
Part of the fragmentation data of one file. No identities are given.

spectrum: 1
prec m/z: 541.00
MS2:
    (135.0000 | 73)
    (107.0000 | 21)
    (106.0000 | 96)
    (105.0000 | 999)
    (104.0000 | 26)
    (103.0000 | 30)
    (97.0000 | 29)
    (92.0000 | 22)
    (91.0000 | 189)
    (79.0000 | 56)
    (68.0000 | 40)
    (49.0000 | 750)
    (48.0000 | 83)

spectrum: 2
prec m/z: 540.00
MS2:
    (151.0000 | 46)
    (146.0000 | 46)
    (144.0000 | 536)
    (117.0000 | 57)
    (112.0000 | 48)
    (72.0000 | 999)
    (71.0000 | 47)
    (70.0000 | 80)
    (60.0000 | 181)
    (59.0000 | 142)
    (58.0000 | 157)
    (56.0000 | 72)
    (55.0000 | 46)
    (52.0000 | 54)
    (45.0000 | 168)
    (44.0000 | 103)
    (43.0000 | 69)
    (40.0000 | 52)

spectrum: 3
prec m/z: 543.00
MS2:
    (179.0000 | 999)
    (163.0000 | 622)
    (121.0000 | 232)
    (107.0000 | 547)
    (105.0000 | 343)
    (95.0000 | 296)
    (93.0000 | 355)
    (91.0000 | 771)
    (83.0000 | 183)
    (82.0000 | 256)
    (79.0000 | 469)
    (77.0000 | 483)
    (69.0000 | 623)
    (67.0000 | 313)
    (65.0000 | 310)
    (53.0000 | 204)
    (43.0000 | 445)
    (41.0000 | 287)

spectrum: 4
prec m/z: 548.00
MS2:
    (403.0000 | 85)
    (402.0000 | 123)
    (401.0000 | 291)
    (385.0000 | 63)
    (150.0000 | 120)
    (147.0000 | 71)
    (126.0000 | 98)
    (117.0000 | 88)
    (89.0000 | 104)
    (74.0000 | 83)
    (73.0000 | 999)
    (71.0000 | 194)
    (61.0000 | 157)
    (59.0000 | 329)
    (58.0000 | 529)
    (56.0000 | 109)
    (45.0000 | 130)
    (43.0000 | 603)

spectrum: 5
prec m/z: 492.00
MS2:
    (164.0000 | 37)
    (163.0000 | 375)
    (117.0000 | 22)
    (106.0000 | 73)
    (105.0000 | 999)
    (77.0000 | 383)
    (58.0000 | 31)
    (57.0000 | 29)
    (55.0000 | 21)
    (51.0000 | 118)
    (50.0000 | 27)
    (43.0000 | 41)
    (41.0000 | 62)

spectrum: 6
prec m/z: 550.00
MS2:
    (209.0000 | 78)
    (136.0000 | 88)
    (135.0000 | 999)
    (107.0000 | 217)
    (105.0000 | 123)
    (95.0000 | 81)
    (91.0000 | 60)
    (85.0000 | 63)
    (82.0000 | 122)
    (77.0000 | 138)
    (72.0000 | 64)
    (71.0000 | 111)
    (60.0000 | 59)
    (59.0000 | 160)
    (57.0000 | 241)
    (55.0000 | 61)
    (43.0000 | 312)
    (41.0000 | 312)

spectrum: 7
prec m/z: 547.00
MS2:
    (183.0000 | 116)
    (182.0000 | 999)
    (168.0000 | 70)
    (167.0000 | 553)
    (139.0000 | 115)
    (107.0000 | 94)
    (85.0000 | 85)
    (78.0000 | 113)
    (77.0000 | 144)
    (73.0000 | 59)
    (71.0000 | 123)
    (65.0000 | 75)
    (57.0000 | 75)
    (53.0000 | 65)
    (52.0000 | 79)
    (51.0000 | 90)
    (50.0000 | 58)
    (43.0000 | 86)

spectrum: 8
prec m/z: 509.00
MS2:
    (260.0000 | 82)
    (258.0000 | 144)
    (189.0000 | 293)
    (188.0000 | 148)
    (187.0000 | 450)
    (186.0000 | 198)
    (159.0000 | 92)
    (139.0000 | 108)
    (123.0000 | 105)
    (84.0000 | 213)
    (83.0000 | 104)
    (81.0000 | 84)
    (69.0000 | 328)
    (68.0000 | 999)
    (56.0000 | 129)
    (55.0000 | 883)
    (43.0000 | 133)
    (41.0000 | 570)

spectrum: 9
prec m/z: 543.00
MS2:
    (403.0000 | 63)
    (402.0000 | 112)
    (401.0000 | 266)
    (182.0000 | 213)
    (167.0000 | 257)
    (147.0000 | 66)
    (139.0000 | 160)
    (124.0000 | 153)
    (123.0000 | 184)
    (110.0000 | 120)
    (109.0000 | 155)
    (107.0000 | 112)
    (73.0000 | 999)
    (69.0000 | 75)
    (68.0000 | 65)
    (55.0000 | 148)
    (53.0000 | 142)
    (45.0000 | 91)

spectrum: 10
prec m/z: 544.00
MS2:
    (250.0000 | 120)
    (249.0000 | 70)
    (248.0000 | 417)
    (163.0000 | 68)
    (161.0000 | 561)
    (160.0000 | 66)
    (159.0000 | 999)
    (143.0000 | 63)
    (137.0000 | 64)
    (123.0000 | 68)
    (115.0000 | 94)
    (102.0000 | 108)
    (101.0000 | 68)
    (85.0000 | 96)
    (82.0000 | 98)
    (72.0000 | 76)
    (71.0000 | 101)
    (59.0000 | 245)

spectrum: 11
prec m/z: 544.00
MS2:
    (344.0000 | 588)
    (329.0000 | 999)
    (313.0000 | 866)
    (209.0000 | 465)
    (195.0000 | 254)
    (163.0000 | 391)
    (135.0000 | 367)
    (134.0000 | 457)
    (92.0000 | 352)
    (91.0000 | 311)
    (82.0000 | 609)
    (81.0000 | 285)
    (80.0000 | 697)
    (79.0000 | 397)
    (77.0000 | 811)
    (76.0000 | 423)
    (63.0000 | 437)
    (51.0000 | 309)

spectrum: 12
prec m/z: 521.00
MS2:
    (189.0000 | 26)
    (134.0000 | 33)
    (133.0000 | 141)
    (119.0000 | 43)
    (115.0000 | 23)
    (105.0000 | 84)
    (104.0000 | 42)
    (92.0000 | 66)
    (91.0000 | 999)
    (57.0000 | 40)
    (49.0000 | 132)
    (47.0000 | 39)

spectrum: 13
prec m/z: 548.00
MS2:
    (281.0000 | 147)
    (229.0000 | 907)
    (227.0000 | 999)
    (207.0000 | 147)
    (147.0000 | 170)
    (129.0000 | 182)
    (116.0000 | 233)
    (98.0000 | 142)
    (97.0000 | 145)
    (90.0000 | 200)
    (84.0000 | 160)
    (83.0000 | 189)
    (73.0000 | 862)
    (69.0000 | 189)
    (67.0000 | 442)
    (57.0000 | 460)
    (55.0000 | 568)
    (43.0000 | 258)

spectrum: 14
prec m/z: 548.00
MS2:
    (424.0000 | 337)
    (422.0000 | 351)
    (409.0000 | 477)
    (407.0000 | 476)
    (393.0000 | 951)
    (391.0000 | 999)
    (363.0000 | 368)
    (209.0000 | 555)
    (195.0000 | 573)
    (155.0000 | 346)
    (139.0000 | 441)
    (127.0000 | 349)
    (78.0000 | 398)
    (77.0000 | 623)
    (75.0000 | 405)
    (65.0000 | 337)
    (63.0000 | 854)
    (51.0000 | 493)

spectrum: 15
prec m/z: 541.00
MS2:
    (189.0000 | 127)
    (187.0000 | 213)
    (159.0000 | 121)
    (123.0000 | 122)
    (98.0000 | 162)
    (97.0000 | 226)
    (89.0000 | 119)
    (85.0000 | 589)
    (84.0000 | 999)
    (71.0000 | 143)
    (69.0000 | 249)
    (67.0000 | 131)
    (57.0000 | 340)
    (56.0000 | 670)
    (55.0000 | 405)
    (43.0000 | 414)
    (42.0000 | 116)
    (41.0000 | 254)

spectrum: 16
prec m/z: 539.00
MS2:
    (205.0000 | 250)
    (203.0000 | 380)
    (189.0000 | 632)
    (187.0000 | 999)
    (161.0000 | 231)
    (159.0000 | 356)
    (125.0000 | 135)
    (123.0000 | 313)
    (89.0000 | 310)
    (87.0000 | 130)
    (77.0000 | 156)
    (75.0000 | 114)
    (73.0000 | 240)
    (63.0000 | 361)
    (62.0000 | 237)
    (61.0000 | 139)
    (51.0000 | 118)
    (44.0000 | 227)

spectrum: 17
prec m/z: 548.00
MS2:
    (244.0000 | 212)
    (242.0000 | 228)
    (229.0000 | 897)
    (227.0000 | 918)
    (169.0000 | 202)
    (105.0000 | 999)
    (96.0000 | 306)
    (91.0000 | 408)
    (90.0000 | 211)
    (89.0000 | 239)
    (77.0000 | 613)
    (63.0000 | 287)
    (57.0000 | 304)
    (55.0000 | 244)
    (51.0000 | 496)
    (50.0000 | 245)
    (43.0000 | 501)
    (41.0000 | 223)

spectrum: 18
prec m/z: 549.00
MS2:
    (128.0000 | 39)
    (115.0000 | 148)
    (101.0000 | 39)
    (100.0000 | 285)
    (86.0000 | 149)
    (76.0000 | 48)
    (75.0000 | 999)
    (61.0000 | 56)
    (60.0000 | 23)
    (59.0000 | 43)
    (57.0000 | 33)
    (47.0000 | 47)
    (45.0000 | 328)
    (43.0000 | 28)
    (41.0000 | 144)

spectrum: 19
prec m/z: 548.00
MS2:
    (160.0000 | 125)
    (146.0000 | 150)
    (145.0000 | 255)
    (135.0000 | 453)
    (107.0000 | 264)
    (105.0000 | 601)
    (99.0000 | 483)
    (98.0000 | 999)
    (95.0000 | 116)
    (91.0000 | 146)
    (77.0000 | 217)
    (76.0000 | 147)
    (70.0000 | 292)
    (69.0000 | 155)
    (55.0000 | 160)
    (43.0000 | 197)
    (42.0000 | 180)
    (41.0000 | 519)

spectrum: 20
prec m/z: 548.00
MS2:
    (178.0000 | 91)
    (107.0000 | 237)
    (105.0000 | 98)
    (91.0000 | 172)
    (87.0000 | 50)
    (86.0000 | 70)
    (80.0000 | 82)
    (79.0000 | 999)
    (78.0000 | 58)
    (77.0000 | 320)
    (73.0000 | 67)
    (65.0000 | 90)
    (60.0000 | 69)
    (59.0000 | 48)
    (57.0000 | 75)
    (51.0000 | 107)
    (43.0000 | 421)
    (41.0000 | 130)

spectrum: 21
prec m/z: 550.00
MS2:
    (120.0000 | 109)
    (119.0000 | 999)
    (118.0000 | 66)
    (117.0000 | 72)
    (115.0000 | 131)
    (103.0000 | 100)
    (92.0000 | 62)
    (91.0000 | 797)
    (79.0000 | 98)
    (78.0000 | 80)
    (77.0000 | 214)
    (73.0000 | 69)
    (65.0000 | 88)
    (63.0000 | 50)
    (55.0000 | 67)
    (51.0000 | 141)
    (43.0000 | 66)
    (41.0000 | 288)

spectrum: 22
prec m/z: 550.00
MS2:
    (327.0000 | 80)
    (283.0000 | 50)
    (282.0000 | 74)
    (281.0000 | 261)
    (224.0000 | 85)
    (223.0000 | 366)
    (207.0000 | 250)
    (191.0000 | 50)
    (147.0000 | 153)
    (133.0000 | 65)
    (75.0000 | 111)
    (74.0000 | 93)
    (73.0000 | 999)
    (69.0000 | 58)
    (68.0000 | 87)
    (59.0000 | 171)
    (55.0000 | 67)
    (45.0000 | 110)

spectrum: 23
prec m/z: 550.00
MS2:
    (430.0000 | 35)
    (429.0000 | 62)
    (356.0000 | 35)
    (355.0000 | 92)
    (341.0000 | 32)
    (281.0000 | 88)
    (222.0000 | 32)
    (221.0000 | 127)
    (207.0000 | 67)
    (148.0000 | 34)
    (147.0000 | 241)
    (83.0000 | 24)
    (75.0000 | 35)
    (74.0000 | 81)
    (73.0000 | 999)
    (71.0000 | 30)
    (57.0000 | 39)
    (45.0000 | 47)

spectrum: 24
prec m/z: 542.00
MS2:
    (417.0000 | 52)
    (416.0000 | 80)
    (415.0000 | 169)
    (329.0000 | 83)
    (328.0000 | 120)
    (327.0000 | 424)
    (103.0000 | 87)
    (101.0000 | 74)
    (99.0000 | 49)
    (84.0000 | 77)
    (74.0000 | 88)
    (73.0000 | 999)
    (71.0000 | 126)
    (59.0000 | 666)
    (58.0000 | 87)
    (45.0000 | 561)
    (43.0000 | 432)
    (42.0000 | 50)

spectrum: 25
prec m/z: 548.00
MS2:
    (185.0000 | 456)
    (157.0000 | 557)
    (155.0000 | 175)
    (154.0000 | 469)
    (143.0000 | 999)
    (142.0000 | 169)
    (141.0000 | 186)
    (128.0000 | 263)
    (115.0000 | 168)
    (73.0000 | 999)
    (72.0000 | 179)
    (71.0000 | 390)
    (70.0000 | 566)
    (69.0000 | 318)
    (57.0000 | 432)
    (55.0000 | 215)
    (43.0000 | 541)
    (41.0000 | 798)

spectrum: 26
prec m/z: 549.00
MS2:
    (194.0000 | 187)
    (110.0000 | 71)
    (97.0000 | 89)
    (96.0000 | 148)
    (73.0000 | 144)
    (72.0000 | 85)
    (71.0000 | 75)
    (70.0000 | 999)
    (69.0000 | 176)
    (68.0000 | 206)
    (60.0000 | 92)
    (59.0000 | 261)
    (57.0000 | 105)
    (55.0000 | 192)
    (43.0000 | 163)
    (42.0000 | 164)
    (41.0000 | 594)
    (40.0000 | 85)

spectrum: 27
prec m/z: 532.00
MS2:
    (147.0000 | 21)
    (134.0000 | 32)
    (133.0000 | 154)
    (119.0000 | 32)
    (117.0000 | 29)
    (105.0000 | 89)
    (104.0000 | 38)
    (92.0000 | 80)
    (91.0000 | 999)
    (88.0000 | 123)
    (79.0000 | 34)
    (65.0000 | 27)
    (49.0000 | 716)

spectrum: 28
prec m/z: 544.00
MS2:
    (200.0000 | 51)
    (199.0000 | 438)
    (198.0000 | 999)
    (157.0000 | 48)
    (118.0000 | 64)
    (99.0000 | 57)
    (92.0000 | 54)
    (91.0000 | 133)
    (77.0000 | 247)
    (67.0000 | 126)
    (66.0000 | 57)
    (65.0000 | 118)
    (64.0000 | 54)
    (52.0000 | 38)
    (51.0000 | 159)
    (50.0000 | 44)
    (42.0000 | 202)
    (41.0000 | 91)

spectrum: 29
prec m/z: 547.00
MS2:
    (137.0000 | 529)
    (124.0000 | 605)
    (109.0000 | 192)
    (96.0000 | 143)
    (95.0000 | 357)
    (83.0000 | 116)
    (82.0000 | 999)
    (81.0000 | 246)
    (79.0000 | 169)
    (71.0000 | 120)
    (69.0000 | 322)
    (67.0000 | 281)
    (57.0000 | 226)
    (55.0000 | 439)
    (54.0000 | 127)
    (53.0000 | 160)
    (43.0000 | 347)
    (41.0000 | 662)

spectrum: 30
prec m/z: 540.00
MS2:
    (182.0000 | 359)
    (151.0000 | 999)
    (123.0000 | 331)
    (111.0000 | 149)
    (98.0000 | 154)
    (83.0000 | 235)
    (81.0000 | 176)
    (79.0000 | 177)
    (77.0000 | 173)
    (74.0000 | 210)
    (65.0000 | 142)
    (59.0000 | 492)
    (55.0000 | 396)
    (53.0000 | 173)
    (52.0000 | 205)
    (51.0000 | 235)
    (43.0000 | 180)
    (41.0000 | 274)

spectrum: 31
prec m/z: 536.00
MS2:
    (151.0000 | 84)
    (150.0000 | 93)
    (149.0000 | 967)
    (135.0000 | 187)
    (121.0000 | 145)
    (107.0000 | 999)
    (85.0000 | 110)
    (82.0000 | 337)
    (79.0000 | 62)
    (77.0000 | 141)
    (71.0000 | 182)
    (65.0000 | 72)
    (57.0000 | 336)
    (56.0000 | 109)
    (55.0000 | 172)
    (53.0000 | 64)
    (43.0000 | 220)
    (41.0000 | 239)

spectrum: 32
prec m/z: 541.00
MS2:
    (206.0000 | 122)
    (192.0000 | 155)
    (191.0000 | 999)
    (175.0000 | 66)
    (163.0000 | 251)
    (135.0000 | 91)
    (115.0000 | 107)
    (107.0000 | 125)
    (91.0000 | 151)
    (77.0000 | 152)
    (74.0000 | 181)
    (73.0000 | 129)
    (65.0000 | 82)
    (60.0000 | 74)
    (57.0000 | 791)
    (55.0000 | 86)
    (51.0000 | 100)
    (41.0000 | 364)

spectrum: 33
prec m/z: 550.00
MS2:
    (112.0000 | 88)
    (108.0000 | 67)
    (85.0000 | 22)
    (84.0000 | 155)
    (83.0000 | 999)
    (82.0000 | 25)
    (81.0000 | 50)
    (79.0000 | 20)
    (69.0000 | 36)
    (68.0000 | 67)
    (67.0000 | 41)
    (57.0000 | 212)
    (56.0000 | 119)
    (55.0000 | 815)
    (54.0000 | 138)
    (53.0000 | 95)

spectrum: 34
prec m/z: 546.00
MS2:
    (489.0000 | 42)
    (403.0000 | 44)
    (402.0000 | 60)
    (401.0000 | 149)
    (385.0000 | 34)
    (329.0000 | 31)
    (328.0000 | 50)
    (327.0000 | 156)
    (193.0000 | 34)
    (147.0000 | 38)
    (122.0000 | 28)
    (121.0000 | 29)
    (82.0000 | 31)
    (75.0000 | 65)
    (74.0000 | 79)
    (73.0000 | 999)
    (59.0000 | 81)
    (45.0000 | 85)

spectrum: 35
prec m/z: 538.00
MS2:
    (283.0000 | 123)
    (281.0000 | 344)
    (269.0000 | 128)
    (268.0000 | 190)
    (267.0000 | 770)
    (251.0000 | 190)
    (207.0000 | 102)
    (193.0000 | 190)
    (126.0000 | 339)
    (125.0000 | 183)
    (124.0000 | 137)
    (109.0000 | 622)
    (82.0000 | 999)
    (77.0000 | 124)
    (59.0000 | 163)
    (56.0000 | 124)
    (54.0000 | 133)
    (45.0000 | 113)

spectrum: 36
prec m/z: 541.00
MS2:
    (171.0000 | 138)
    (170.0000 | 999)
    (169.0000 | 876)
    (147.0000 | 195)
    (142.0000 | 206)
    (141.0000 | 596)
    (139.0000 | 207)
    (131.0000 | 96)
    (126.0000 | 119)
    (115.0000 | 630)
    (109.0000 | 156)
    (91.0000 | 499)
    (89.0000 | 142)
    (77.0000 | 122)
    (65.0000 | 97)
    (63.0000 | 244)
    (62.0000 | 131)
    (51.0000 | 177)

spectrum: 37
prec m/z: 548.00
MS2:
    (191.0000 | 85)
    (190.0000 | 181)
    (123.0000 | 52)
    (120.0000 | 147)
    (119.0000 | 999)
    (113.0000 | 113)
    (105.0000 | 51)
    (98.0000 | 63)
    (91.0000 | 425)
    (89.0000 | 50)
    (83.0000 | 155)
    (69.0000 | 63)
    (65.0000 | 235)
    (63.0000 | 57)
    (55.0000 | 78)
    (44.0000 | 366)
    (43.0000 | 73)
    (41.0000 | 104)

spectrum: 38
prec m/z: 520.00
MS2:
    (219.0000 | 110)
    (217.0000 | 352)
    (182.0000 | 76)
    (155.0000 | 64)
    (130.0000 | 86)
    (101.0000 | 77)
    (100.0000 | 253)
    (88.0000 | 64)
    (87.0000 | 999)
    (73.0000 | 171)
    (72.0000 | 333)
    (69.0000 | 103)
    (63.0000 | 67)
    (57.0000 | 78)
    (51.0000 | 102)
    (46.0000 | 99)
    (45.0000 | 245)
    (43.0000 | 200)

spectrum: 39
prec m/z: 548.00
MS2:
    (207.0000 | 123)
    (149.0000 | 146)
    (148.0000 | 999)
    (95.0000 | 127)
    (91.0000 | 200)
    (89.0000 | 176)
    (79.0000 | 178)
    (77.0000 | 255)
    (71.0000 | 265)
    (69.0000 | 124)
    (65.0000 | 139)
    (60.0000 | 204)
    (57.0000 | 412)
    (55.0000 | 250)
    (45.0000 | 560)
    (43.0000 | 474)
    (42.0000 | 151)
    (41.0000 | 435)

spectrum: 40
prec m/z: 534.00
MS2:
    (341.0000 | 175)
    (325.0000 | 112)
    (155.0000 | 95)
    (97.0000 | 80)
    (95.0000 | 74)
    (82.0000 | 84)
    (73.0000 | 999)
    (71.0000 | 155)
    (70.0000 | 87)
    (69.0000 | 417)
    (67.0000 | 132)
    (59.0000 | 75)
    (57.0000 | 118)
    (56.0000 | 138)
    (55.0000 | 448)
    (45.0000 | 116)
    (42.0000 | 177)
    (41.0000 | 336)

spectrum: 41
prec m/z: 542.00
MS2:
    (133.0000 | 127)
    (124.0000 | 395)
    (110.0000 | 96)
    (109.0000 | 999)
    (96.0000 | 112)
    (95.0000 | 85)
    (92.0000 | 64)
    (91.0000 | 772)
    (82.0000 | 365)
    (81.0000 | 113)
    (79.0000 | 74)
    (67.0000 | 123)
    (57.0000 | 84)
    (55.0000 | 175)
    (54.0000 | 98)
    (53.0000 | 86)
    (43.0000 | 159)
    (41.0000 | 358)

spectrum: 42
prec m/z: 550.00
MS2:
    (153.0000 | 40)
    (152.0000 | 72)
    (151.0000 | 531)
    (135.0000 | 221)
    (134.0000 | 132)
    (133.0000 | 999)
    (105.0000 | 66)
    (89.0000 | 49)
    (77.0000 | 143)
    (75.0000 | 79)
    (68.0000 | 113)
    (61.0000 | 45)
    (57.0000 | 230)
    (47.0000 | 48)
    (45.0000 | 130)
    (43.0000 | 61)
    (42.0000 | 83)
    (41.0000 | 56)

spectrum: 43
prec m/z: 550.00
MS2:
    (163.0000 | 90)
    (123.0000 | 44)
    (106.0000 | 83)
    (105.0000 | 907)
    (89.0000 | 80)
    (85.0000 | 999)
    (77.0000 | 576)
    (71.0000 | 148)
    (70.0000 | 139)
    (57.0000 | 115)
    (56.0000 | 127)
    (51.0000 | 265)
    (50.0000 | 95)
    (45.0000 | 119)
    (44.0000 | 502)
    (43.0000 | 685)
    (42.0000 | 66)
    (41.0000 | 755)

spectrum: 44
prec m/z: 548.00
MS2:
    (110.0000 | 135)
    (95.0000 | 43)
    (81.0000 | 999)
    (79.0000 | 144)
    (77.0000 | 90)
    (68.0000 | 132)
    (66.0000 | 44)
    (65.0000 | 90)
    (63.0000 | 33)
    (55.0000 | 63)
    (54.0000 | 37)
    (53.0000 | 283)
    (52.0000 | 44)
    (51.0000 | 116)
    (50.0000 | 86)
    (45.0000 | 70)
    (41.0000 | 237)
    (40.0000 | 76)

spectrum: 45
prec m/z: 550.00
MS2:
    (241.0000 | 334)
    (165.0000 | 249)
    (152.0000 | 345)
    (136.0000 | 697)
    (135.0000 | 209)
    (121.0000 | 729)
    (99.0000 | 238)
    (94.0000 | 221)
    (93.0000 | 999)
    (91.0000 | 359)
    (79.0000 | 670)
    (77.0000 | 352)
    (63.0000 | 205)
    (53.0000 | 220)
    (51.0000 | 279)
    (50.0000 | 203)
    (44.0000 | 246)
    (42.0000 | 365)

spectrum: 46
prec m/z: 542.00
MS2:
    (222.0000 | 164)
    (207.0000 | 532)
    (179.0000 | 126)
    (161.0000 | 85)
    (135.0000 | 131)
    (119.0000 | 125)
    (107.0000 | 84)
    (105.0000 | 223)
    (92.0000 | 93)
    (91.0000 | 999)
    (79.0000 | 88)
    (67.0000 | 95)
    (65.0000 | 92)
    (57.0000 | 415)
    (55.0000 | 207)
    (53.0000 | 94)
    (43.0000 | 149)
    (41.0000 | 304)

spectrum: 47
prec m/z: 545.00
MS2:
    (236.0000 | 110)
    (222.0000 | 204)
    (221.0000 | 999)
    (178.0000 | 124)
    (165.0000 | 161)
    (144.0000 | 128)
    (143.0000 | 992)
    (129.0000 | 187)
    (128.0000 | 502)
    (127.0000 | 123)
    (115.0000 | 250)
    (105.0000 | 262)
    (103.0000 | 217)
    (91.0000 | 898)
    (89.0000 | 226)
    (77.0000 | 222)
    (63.0000 | 109)
    (51.0000 | 181)

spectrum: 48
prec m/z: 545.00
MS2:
    (283.0000 | 189)
    (282.0000 | 291)
    (281.0000 | 999)
    (265.0000 | 175)
    (251.0000 | 106)
    (249.0000 | 124)
    (207.0000 | 138)
    (193.0000 | 280)
    (191.0000 | 98)
    (133.0000 | 142)
    (121.0000 | 98)
    (75.0000 | 155)
    (73.0000 | 181)
    (69.0000 | 103)
    (59.0000 | 153)
    (55.0000 | 134)
    (45.0000 | 97)
    (41.0000 | 196)

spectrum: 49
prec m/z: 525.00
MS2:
    (355.0000 | 45)
    (295.0000 | 123)
    (281.0000 | 175)
    (239.0000 | 46)
    (223.0000 | 59)
    (222.0000 | 97)
    (221.0000 | 455)
    (207.0000 | 153)
    (191.0000 | 65)
    (148.0000 | 54)
    (147.0000 | 372)
    (133.0000 | 58)
    (73.0000 | 999)
    (72.0000 | 92)
    (71.0000 | 73)
    (59.0000 | 136)
    (57.0000 | 55)
    (45.0000 | 50)

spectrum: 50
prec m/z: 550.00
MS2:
    (430.0000 | 30)
    (429.0000 | 63)
    (355.0000 | 46)
    (341.0000 | 48)
    (281.0000 | 33)
    (221.0000 | 83)
    (207.0000 | 49)
    (148.0000 | 25)
    (147.0000 | 155)
    (75.0000 | 35)
    (74.0000 | 74)
    (73.0000 | 999)
    (59.0000 | 77)
    (57.0000 | 24)
    (45.0000 | 72)
    (43.0000 | 29)
    (41.0000 | 20)

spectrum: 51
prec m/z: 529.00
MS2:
    (236.0000 | 96)
    (235.0000 | 448)
    (207.0000 | 108)
    (195.0000 | 126)
    (194.0000 | 187)
    (193.0000 | 999)
    (179.0000 | 130)
    (133.0000 | 110)
    (121.0000 | 232)
    (95.0000 | 119)
    (91.0000 | 102)
    (84.0000 | 89)
    (83.0000 | 175)
    (81.0000 | 116)
    (55.0000 | 434)
    (51.0000 | 100)
    (43.0000 | 553)
    (41.0000 | 406)

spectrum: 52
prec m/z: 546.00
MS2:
    (329.0000 | 27)
    (327.0000 | 61)
    (282.0000 | 50)
    (281.0000 | 183)
    (147.0000 | 175)
    (133.0000 | 25)
    (107.0000 | 39)
    (86.0000 | 38)
    (74.0000 | 42)
    (73.0000 | 999)
    (69.0000 | 75)
    (67.0000 | 26)
    (59.0000 | 39)
    (49.0000 | 356)
    (45.0000 | 160)
    (43.0000 | 524)
    (42.0000 | 61)
    (41.0000 | 229)

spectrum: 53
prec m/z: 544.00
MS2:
    (131.0000 | 149)
    (119.0000 | 159)
    (98.0000 | 125)
    (96.0000 | 152)
    (84.0000 | 120)
    (83.0000 | 999)
    (81.0000 | 254)
    (70.0000 | 868)
    (69.0000 | 219)
    (67.0000 | 198)
    (57.0000 | 425)
    (56.0000 | 214)
    (55.0000 | 962)
    (54.0000 | 170)
    (53.0000 | 134)
    (43.0000 | 487)
    (42.0000 | 193)
    (41.0000 | 447)

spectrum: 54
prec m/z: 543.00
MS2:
    (232.0000 | 22)
    (162.0000 | 21)
    (161.0000 | 143)
    (119.0000 | 49)
    (117.0000 | 29)
    (115.0000 | 23)
    (105.0000 | 209)
    (104.0000 | 66)
    (92.0000 | 93)
    (91.0000 | 999)
    (82.0000 | 74)
    (78.0000 | 31)

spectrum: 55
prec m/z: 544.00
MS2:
    (152.0000 | 72)
    (151.0000 | 526)
    (135.0000 | 226)
    (134.0000 | 130)
    (133.0000 | 999)
    (105.0000 | 65)
    (89.0000 | 50)
    (77.0000 | 135)
    (75.0000 | 76)
    (69.0000 | 60)
    (68.0000 | 125)
    (56.0000 | 258)
    (55.0000 | 188)
    (47.0000 | 46)
    (45.0000 | 99)
    (43.0000 | 198)
    (42.0000 | 247)
    (41.0000 | 156)

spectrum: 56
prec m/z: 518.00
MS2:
    (267.0000 | 45)
    (209.0000 | 53)
    (151.0000 | 21)
    (101.0000 | 64)
    (99.0000 | 83)
    (98.0000 | 268)
    (97.0000 | 25)
    (87.0000 | 226)
    (74.0000 | 999)
    (71.0000 | 34)
    (59.0000 | 161)
    (58.0000 | 37)
    (56.0000 | 46)
    (55.0000 | 136)
    (43.0000 | 556)
    (42.0000 | 147)

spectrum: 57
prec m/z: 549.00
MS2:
    (283.0000 | 181)
    (282.0000 | 230)
    (281.0000 | 765)
    (269.0000 | 200)
    (268.0000 | 278)
    (267.0000 | 999)
    (265.0000 | 139)
    (251.0000 | 320)
    (249.0000 | 160)
    (207.0000 | 106)
    (194.0000 | 111)
    (193.0000 | 355)
    (191.0000 | 144)
    (133.0000 | 121)
    (126.0000 | 274)
    (121.0000 | 117)
    (73.0000 | 151)
    (56.0000 | 530)

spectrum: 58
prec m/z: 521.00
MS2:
    (136.0000 | 84)
    (135.0000 | 999)
    (125.0000 | 117)
    (108.0000 | 381)
    (98.0000 | 132)
    (84.0000 | 103)
    (83.0000 | 169)
    (82.0000 | 158)
    (81.0000 | 83)
    (70.0000 | 134)
    (68.0000 | 71)
    (63.0000 | 111)
    (58.0000 | 97)
    (55.0000 | 265)
    (54.0000 | 99)
    (45.0000 | 81)
    (43.0000 | 187)
    (42.0000 | 83)

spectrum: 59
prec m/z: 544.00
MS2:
    (148.0000 | 86)
    (147.0000 | 999)
    (105.0000 | 58)
    (104.0000 | 743)
    (103.0000 | 330)
    (90.0000 | 33)
    (77.0000 | 74)
    (76.0000 | 987)
    (75.0000 | 182)
    (74.0000 | 235)
    (73.0000 | 49)
    (66.0000 | 50)
    (64.0000 | 25)
    (63.0000 | 30)
    (62.0000 | 21)
    (52.0000 | 35)
    (50.0000 | 542)
    (49.0000 | 51)

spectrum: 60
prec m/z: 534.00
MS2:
    (180.0000 | 127)
    (153.0000 | 70)
    (137.0000 | 256)
    (124.0000 | 105)
    (112.0000 | 75)
    (111.0000 | 999)
    (110.0000 | 213)
    (109.0000 | 357)
    (95.0000 | 139)
    (93.0000 | 80)
    (81.0000 | 74)
    (79.0000 | 107)
    (69.0000 | 127)
    (67.0000 | 396)
    (65.0000 | 75)
    (53.0000 | 129)
    (43.0000 | 937)
    (41.0000 | 276)

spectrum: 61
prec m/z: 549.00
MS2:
    (429.0000 | 60)
    (355.0000 | 149)
    (341.0000 | 57)
    (295.0000 | 48)
    (282.0000 | 53)
    (281.0000 | 167)
    (222.0000 | 61)
    (221.0000 | 274)
    (207.0000 | 179)
    (148.0000 | 49)
    (147.0000 | 421)
    (85.0000 | 48)
    (73.0000 | 999)
    (71.0000 | 71)
    (57.0000 | 120)
    (55.0000 | 53)
    (43.0000 | 134)
    (41.0000 | 58)

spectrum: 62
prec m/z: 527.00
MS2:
    (429.0000 | 51)
    (356.0000 | 34)
    (355.0000 | 149)
    (341.0000 | 53)
    (295.0000 | 56)
    (282.0000 | 33)
    (281.0000 | 188)
    (267.0000 | 42)
    (222.0000 | 57)
    (221.0000 | 291)
    (209.0000 | 47)
    (208.0000 | 76)
    (207.0000 | 205)
    (149.0000 | 70)
    (148.0000 | 55)
    (147.0000 | 401)
    (73.0000 | 999)
    (43.0000 | 78)

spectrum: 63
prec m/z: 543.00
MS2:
    (387.0000 | 132)
    (303.0000 | 264)
    (302.0000 | 155)
    (301.0000 | 802)
    (166.0000 | 138)
    (165.0000 | 999)
    (164.0000 | 92)
    (163.0000 | 112)
    (152.0000 | 238)
    (151.0000 | 112)
    (139.0000 | 217)
    (137.0000 | 83)
    (125.0000 | 93)
    (109.0000 | 64)
    (76.0000 | 94)
    (71.0000 | 125)
    (57.0000 | 242)
    (43.0000 | 117)

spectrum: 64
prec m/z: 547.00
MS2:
    (150.0000 | 584)
    (143.0000 | 194)
    (142.0000 | 237)
    (141.0000 | 217)
    (135.0000 | 702)
    (125.0000 | 150)
    (107.0000 | 525)
    (101.0000 | 150)
    (79.0000 | 333)
    (77.0000 | 497)
    (75.0000 | 217)
    (74.0000 | 999)
    (69.0000 | 648)
    (63.0000 | 183)
    (59.0000 | 647)
    (51.0000 | 187)
    (44.0000 | 325)
    (42.0000 | 205)

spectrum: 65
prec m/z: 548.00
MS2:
    (178.0000 | 235)
    (163.0000 | 999)
    (135.0000 | 830)
    (129.0000 | 177)
    (127.0000 | 265)
    (123.0000 | 174)
    (117.0000 | 244)
    (115.0000 | 143)
    (104.0000 | 215)
    (101.0000 | 213)
    (87.0000 | 311)
    (73.0000 | 190)
    (68.0000 | 132)
    (61.0000 | 252)
    (60.0000 | 147)
    (58.0000 | 280)
    (57.0000 | 146)
    (45.0000 | 116)

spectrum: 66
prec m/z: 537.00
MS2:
    (415.0000 | 47)
    (329.0000 | 59)
    (328.0000 | 87)
    (327.0000 | 266)
    (267.0000 | 45)
    (85.0000 | 40)
    (82.0000 | 44)
    (75.0000 | 90)
    (74.0000 | 71)
    (73.0000 | 999)
    (71.0000 | 72)
    (67.0000 | 52)
    (59.0000 | 72)
    (57.0000 | 77)
    (55.0000 | 83)
    (45.0000 | 92)
    (43.0000 | 376)
    (41.0000 | 59)

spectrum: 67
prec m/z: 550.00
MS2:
    (415.0000 | 41)
    (341.0000 | 37)
    (329.0000 | 27)
    (328.0000 | 39)
    (327.0000 | 121)
    (283.0000 | 42)
    (282.0000 | 66)
    (281.0000 | 224)
    (221.0000 | 33)
    (207.0000 | 22)
    (148.0000 | 39)
    (147.0000 | 250)
    (133.0000 | 26)
    (75.0000 | 42)
    (74.0000 | 80)
    (73.0000 | 999)
    (59.0000 | 55)
    (45.0000 | 123)

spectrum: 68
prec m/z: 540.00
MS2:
    (297.0000 | 102)
    (283.0000 | 185)
    (282.0000 | 303)
    (281.0000 | 999)
    (267.0000 | 98)
    (266.0000 | 95)
    (265.0000 | 270)
    (249.0000 | 185)
    (207.0000 | 167)
    (194.0000 | 63)
    (193.0000 | 372)
    (191.0000 | 160)
    (165.0000 | 62)
    (133.0000 | 80)
    (75.0000 | 81)
    (74.0000 | 64)
    (59.0000 | 66)
    (45.0000 | 349)

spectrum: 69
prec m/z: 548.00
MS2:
    (207.0000 | 70)
    (203.0000 | 93)
    (158.0000 | 66)
    (157.0000 | 810)
    (149.0000 | 129)
    (139.0000 | 99)
    (138.0000 | 164)
    (137.0000 | 104)
    (129.0000 | 120)
    (124.0000 | 349)
    (123.0000 | 999)
    (121.0000 | 106)
    (115.0000 | 350)
    (111.0000 | 118)
    (109.0000 | 997)
    (108.0000 | 72)
    (87.0000 | 63)
    (82.0000 | 448)

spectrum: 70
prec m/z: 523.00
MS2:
    (211.0000 | 352)
    (139.0000 | 169)
    (135.0000 | 158)
    (134.0000 | 999)
    (108.0000 | 254)
    (107.0000 | 456)
    (105.0000 | 186)
    (93.0000 | 149)
    (91.0000 | 192)
    (85.0000 | 195)
    (79.0000 | 601)
    (71.0000 | 195)
    (69.0000 | 219)
    (57.0000 | 377)
    (55.0000 | 148)
    (51.0000 | 148)
    (43.0000 | 145)
    (41.0000 | 642)

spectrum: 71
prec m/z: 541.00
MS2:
    (194.0000 | 71)
    (179.0000 | 152)
    (159.0000 | 32)
    (138.0000 | 73)
    (123.0000 | 104)
    (111.0000 | 34)
    (77.0000 | 33)
    (72.0000 | 42)
    (71.0000 | 999)
    (69.0000 | 56)
    (67.0000 | 34)
    (57.0000 | 434)
    (56.0000 | 73)
    (55.0000 | 91)
    (44.0000 | 32)
    (43.0000 | 630)
    (42.0000 | 32)
    (41.0000 | 262)

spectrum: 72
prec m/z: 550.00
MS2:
    (194.0000 | 173)
    (166.0000 | 166)
    (149.0000 | 387)
    (138.0000 | 292)
    (137.0000 | 117)
    (124.0000 | 197)
    (123.0000 | 59)
    (122.0000 | 105)
    (121.0000 | 999)
    (95.0000 | 64)
    (93.0000 | 199)
    (92.0000 | 73)
    (81.0000 | 81)
    (65.0000 | 240)
    (64.0000 | 66)
    (63.0000 | 113)
    (55.0000 | 168)
    (50.0000 | 62)

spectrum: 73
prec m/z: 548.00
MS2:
    (114.0000 | 469)
    (107.0000 | 55)
    (99.0000 | 327)
    (93.0000 | 56)
    (79.0000 | 59)
    (73.0000 | 81)
    (72.0000 | 999)
    (71.0000 | 507)
    (70.0000 | 64)
    (59.0000 | 56)
    (58.0000 | 108)
    (57.0000 | 202)
    (56.0000 | 70)
    (55.0000 | 87)
    (44.0000 | 201)
    (43.0000 | 627)
    (42.0000 | 98)
    (41.0000 | 228)

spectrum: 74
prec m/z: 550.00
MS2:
    (355.0000 | 61)
    (341.0000 | 55)
    (281.0000 | 45)
    (267.0000 | 77)
    (147.0000 | 55)
    (105.0000 | 66)
    (91.0000 | 43)
    (75.0000 | 53)
    (74.0000 | 62)
    (73.0000 | 999)
    (70.0000 | 135)
    (59.0000 | 65)
    (57.0000 | 166)
    (56.0000 | 46)
    (55.0000 | 135)
    (45.0000 | 118)
    (43.0000 | 131)
    (41.0000 | 123)
